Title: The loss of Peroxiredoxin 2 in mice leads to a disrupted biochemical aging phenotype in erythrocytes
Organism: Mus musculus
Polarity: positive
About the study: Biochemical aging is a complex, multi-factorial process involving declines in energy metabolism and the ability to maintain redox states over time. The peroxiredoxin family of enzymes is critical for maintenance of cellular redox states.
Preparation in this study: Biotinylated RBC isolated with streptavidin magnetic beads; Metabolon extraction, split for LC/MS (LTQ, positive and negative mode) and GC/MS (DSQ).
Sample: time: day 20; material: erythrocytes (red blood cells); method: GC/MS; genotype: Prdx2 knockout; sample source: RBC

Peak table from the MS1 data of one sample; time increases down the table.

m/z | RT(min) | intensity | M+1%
86.9 | 4.08 | 1.4e5 | -
177.2 | 4.08 | 1.3e5 | -
220.1 | 4.08 | 1.3e5 | -
63.1 | 4.08 | 1.2e5 | -
250.2 | 4.08 | 1.2e5 | -
105.1 | 4.08 | 1.1e5 | -
122.0 | 4.08 | 1.1e5 | -
99.2 | 4.08 | 1.1e5 | -
85.1 | 4.08 | 1.1e5 | -
55.1 | 4.08 | 1.0e5 | -
129.1 | 4.08 | 8.8e4 | -
123.1 | 4.08 | 8.8e4 | -
142.1 | 4.08 | 7.1e4 | -
246.2 | 4.08 | 6.9e4 | -
52.1 | 4.08 | 6.7e4 | -
194.2 | 4.08 | 6.6e4 | -
103.0 | 4.09 | 1.8e5 | -
171.2 | 4.09 | 1.0e5 | -
89.0 | 4.09 | 7.7e4 | -
51.2 | 4.09 | 7.2e4 | -
208.6 | 4.09 | 8.1e4 | -
56.1 | 4.11 | 1.2e5 | -
187.7 | 4.11 | 8.8e4 | -
282.2 | 4.13 | 6.4e4 | -
115.1 | 4.14 | 6.8e4 | -
281.4 | 4.15 | 8.4e4 | -
170.2 | 4.15 | 7.7e4 | -
295.2 | 4.16 | 1.8e5 | -
191.2 | 4.16 | 1.7e5 | -
205.1 | 4.16 | 1.4e5 | -
296.2 | 4.16 | 8.5e4 | -
294.7 | 4.16 | 8.1e4 | -
206.1 | 4.16 | 1.1e5 | -
65.9 | 4.16 | 9.6e4 | -
188.5 | 4.18 | 1.3e5 | -
96.0 | 4.19 | 7.2e4 | -
170.2 | 4.19 | 6.9e4 | -
221.2 | 4.19 | 8.6e4 | -
151.2 | 4.20 | 1.0e5 | -
116.1 | 4.20 | 7.8e4 | -
187.3 | 4.20 | 7.3e4 | -
119.2 | 4.20 | 7.0e4 | -
224.9 | 4.20 | 1.7e5 | -
208.8 | 4.20 | 7.6e4 | -
280.8 | 4.21 | 1.1e5 | -
68.5 | 4.21 | 6.6e4 | -
58.1 | 4.22 | 1.5e5 | -
174.0 | 4.22 | 8.2e4 | -
115.0 | 4.22 | 1.8e5 | -
131.2 | 4.22 | 1.7e5 | -
57.1 | 4.22 | 1.3e5 | -
71.2 | 4.22 | 1.2e5 | -
85.1 | 4.22 | 7.4e4 | -
190.3 | 4.22 | 6.7e4 | -
133.2 | 4.23 | 9.1e4 | -
206.2 | 4.23 | 7.1e4 | -
172.3 | 4.24 | 1.3e5 | -
187.2 | 4.24 | 8.9e4 | -
172.0 | 4.24 | 1.0e5 | -
170.1 | 4.24 | 8.9e4 | -
117.0 | 4.25 | 9.8e4 | -
71.6 | 4.25 | 9.6e4 | -
66.1 | 4.26 | 7.4e4 | -
281.1 | 4.27 | 1.6e5 | -
145.9 | 4.28 | 8.7e4 | -
120.3 | 4.28 | 7.4e4 | -
57.1 | 4.30 | 1.6e5 | -
96.4 | 4.30 | 6.7e4 | -
120.1 | 4.31 | 1.1e5 | -
146.4 | 4.31 | 1.4e5 | -
295.2 | 4.32 | 1.9e5 | -
133.1 | 4.32 | 9.5e4 | -
169.9 | 4.32 | 7.6e4 | -
146.0 | 4.34 | 6.4e4 | -
100.0 | 4.34 | 1.9e5 | -
281.0 | 4.34 | 1.2e5 | -
151.1 | 4.36 | 8.7e4 | -
119.9 | 4.36 | 1.4e5 | -
133.9 | 4.36 | 1.2e5 | -
113.6 | 4.36 | 9.6e4 | -
51.3 | 4.36 | 6.7e4 | -
102.1 | 4.36 | 3.2e5 | -
57.1 | 4.36 | 2.5e5 | -
70.1 | 4.36 | 2.1e5 | -
65.1 | 4.36 | 1.9e5 | -
129.1 | 4.36 | 1.8e5 | -
60.1 | 4.36 | 1.8e5 | -
114.4 | 4.36 | 1.5e5 | -
88.9 | 4.36 | 1.4e5 | 12
144.4 | 4.36 | 1.4e5 | -
56.1 | 4.36 | 1.2e5 | -
203.1 | 4.36 | 1.2e5 | -
113.0 | 4.36 | 1.2e5 | -
50.8 | 4.36 | 1.1e5 | -
105.0 | 4.36 | 1.0e5 | -
143.8 | 4.36 | 1.0e5 | -
186.9 | 4.36 | 7.6e4 | -
144.8 | 4.37 | 3.1e5 | -
103.0 | 4.37 | 2.6e5 | 14
52.1 | 4.37 | 2.3e5 | -
